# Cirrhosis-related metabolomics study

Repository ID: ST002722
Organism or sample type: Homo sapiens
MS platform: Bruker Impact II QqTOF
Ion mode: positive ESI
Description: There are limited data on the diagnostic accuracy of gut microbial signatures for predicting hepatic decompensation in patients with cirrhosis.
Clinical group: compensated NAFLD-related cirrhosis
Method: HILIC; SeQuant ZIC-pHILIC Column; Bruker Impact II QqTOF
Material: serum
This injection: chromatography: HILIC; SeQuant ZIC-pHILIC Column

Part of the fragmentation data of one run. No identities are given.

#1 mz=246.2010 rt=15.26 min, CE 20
88.0753  1000; 70.0652  796

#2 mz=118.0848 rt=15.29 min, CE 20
118.0868  1000

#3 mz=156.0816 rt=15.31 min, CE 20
110.0722  1000; 83.0605  206

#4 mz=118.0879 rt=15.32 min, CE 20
118.0865  1000

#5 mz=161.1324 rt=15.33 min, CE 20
161.1291  102; 130.0873  263; 98.0964  96; 84.0811  1000

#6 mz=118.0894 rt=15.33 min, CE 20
118.0868  1000

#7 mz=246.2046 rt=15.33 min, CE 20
246.2068  1000

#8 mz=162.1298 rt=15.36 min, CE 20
130.0879  298; 98.0965  108; 84.0812  1000

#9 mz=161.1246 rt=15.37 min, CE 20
130.0880  179; 84.0807  1000

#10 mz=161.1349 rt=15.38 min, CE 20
130.0873  206; 98.0951  103; 84.0812  1000

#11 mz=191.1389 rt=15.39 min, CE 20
84.0818  1000

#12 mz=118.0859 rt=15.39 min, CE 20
118.0867  1000

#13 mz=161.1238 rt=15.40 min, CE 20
130.0873  348; 84.0812  1000

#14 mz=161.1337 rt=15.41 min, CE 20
130.0874  252; 98.0964  120; 84.0810  1000

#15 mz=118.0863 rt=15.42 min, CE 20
118.0874  1000

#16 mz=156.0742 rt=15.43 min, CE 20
110.0722  1000; 98.9757  323; 83.0611  279

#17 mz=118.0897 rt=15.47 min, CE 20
118.0871  1000

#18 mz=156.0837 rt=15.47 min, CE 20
110.0718  1000; 98.9764  290; 83.0607  407

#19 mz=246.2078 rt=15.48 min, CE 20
246.2065  1000; 88.0759  318

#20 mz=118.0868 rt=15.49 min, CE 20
118.0873  1000

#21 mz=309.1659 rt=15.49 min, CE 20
309.1673  1000

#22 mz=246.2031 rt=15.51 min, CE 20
246.2059  1000

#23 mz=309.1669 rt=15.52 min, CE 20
84.0816  1000

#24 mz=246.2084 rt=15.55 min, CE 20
246.2064  1000

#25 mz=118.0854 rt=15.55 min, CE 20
118.0868  1000

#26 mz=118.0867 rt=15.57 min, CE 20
118.0873  1000

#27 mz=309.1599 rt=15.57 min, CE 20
273.1460  481; 225.1224  422; 84.0810  1000

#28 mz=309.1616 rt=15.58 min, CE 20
291.1558  454; 273.1440  451; 225.1245  414; 84.0810  1000

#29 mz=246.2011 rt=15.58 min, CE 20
228.1941  720; 88.0754  1000; 70.0656  778

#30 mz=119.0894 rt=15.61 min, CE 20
118.0870  1000

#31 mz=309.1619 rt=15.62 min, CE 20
309.1655  1000; 291.1545  500; 273.1447  439; 225.1234  338; 130.0854  304; 128.0718  555; 84.0807  920

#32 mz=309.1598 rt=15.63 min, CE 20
291.1545  313; 273.1445  608; 225.1254  281; 130.0868  286; 128.0719  513; 84.0807  1000

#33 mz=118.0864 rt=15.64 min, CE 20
118.0874  1000

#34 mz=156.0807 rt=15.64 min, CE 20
110.0719  1000; 98.9756  291; 83.0611  224

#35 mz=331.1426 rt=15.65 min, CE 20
331.1485  1000

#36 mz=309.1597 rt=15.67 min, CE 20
291.1543  600; 273.1451  825; 225.1230  786; 130.0868  515; 128.0715  963; 84.0807  1000

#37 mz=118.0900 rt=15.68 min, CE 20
118.0872  1000

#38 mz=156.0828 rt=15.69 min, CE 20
110.0722  1000; 98.9758  321

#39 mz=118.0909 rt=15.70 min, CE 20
118.0867  1000

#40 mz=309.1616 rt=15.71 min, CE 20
291.1550  568; 273.1439  583; 225.1234  458; 130.0872  405; 128.0714  649; 84.0810  1000; 81.0337  205

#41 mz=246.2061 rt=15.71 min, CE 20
246.2064  1000

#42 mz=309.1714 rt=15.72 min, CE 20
291.1540  425; 273.1451  597; 225.1228  424; 130.0865  558; 128.0715  733; 84.0812  1000

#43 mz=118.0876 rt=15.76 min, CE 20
118.0868  1000

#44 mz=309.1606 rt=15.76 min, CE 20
291.1531  309; 273.1455  472; 225.1232  497; 130.0878  428; 128.0712  819; 84.0808  1000

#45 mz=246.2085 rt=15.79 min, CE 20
246.2074  1000; 88.0759  278

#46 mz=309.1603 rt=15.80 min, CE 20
291.1543  526; 273.1453  661; 225.1242  436; 130.0875  346; 128.0714  656; 84.0810  1000

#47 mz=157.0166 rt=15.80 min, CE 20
116.9881  215; 110.0713  1000; 98.9761  344

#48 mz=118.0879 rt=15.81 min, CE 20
118.0871  1000

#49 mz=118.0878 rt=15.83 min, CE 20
118.0874  1000

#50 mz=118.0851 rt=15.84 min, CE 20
118.0873  1000

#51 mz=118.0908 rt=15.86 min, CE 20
118.0871  1000

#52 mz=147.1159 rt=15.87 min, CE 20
84.0812  1000

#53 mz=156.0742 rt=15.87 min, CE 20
110.0719  1000; 98.9753  343

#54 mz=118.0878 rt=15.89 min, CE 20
118.0870  1000

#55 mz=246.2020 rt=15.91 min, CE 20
246.2060  1000

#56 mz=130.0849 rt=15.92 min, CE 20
84.0807  1000

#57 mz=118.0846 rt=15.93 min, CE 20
118.0873  1000

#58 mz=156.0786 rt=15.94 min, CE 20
110.0717  1000

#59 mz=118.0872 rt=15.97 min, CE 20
118.0869  1000

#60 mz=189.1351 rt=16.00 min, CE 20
70.0651  1000

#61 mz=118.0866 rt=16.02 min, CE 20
118.0874  1000

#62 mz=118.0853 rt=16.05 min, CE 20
118.0867  1000

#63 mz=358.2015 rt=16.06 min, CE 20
212.0945  1000

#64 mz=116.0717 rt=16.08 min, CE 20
70.0648  1000

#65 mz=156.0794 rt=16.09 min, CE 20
110.0718  1000; 82.0529  228

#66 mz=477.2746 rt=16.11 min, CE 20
332.1410  1000; 147.1147  785

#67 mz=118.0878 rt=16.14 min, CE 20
118.0869  1000

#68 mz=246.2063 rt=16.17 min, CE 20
246.2061  1000

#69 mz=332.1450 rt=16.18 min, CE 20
332.1397  1000

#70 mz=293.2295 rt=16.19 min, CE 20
148.1168  62; 147.1140  1000; 130.0871  421; 84.0810  248

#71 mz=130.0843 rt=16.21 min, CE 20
130.0871  184; 85.0849  40; 84.0809  1000

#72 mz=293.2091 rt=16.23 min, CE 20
148.1176  57; 147.1139  1000; 130.0874  417; 84.0809  250

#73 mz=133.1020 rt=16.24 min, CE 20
85.0847  305; 70.0647  1000

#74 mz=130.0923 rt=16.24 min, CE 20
85.0844  57; 84.0810  1000; 70.0653  43
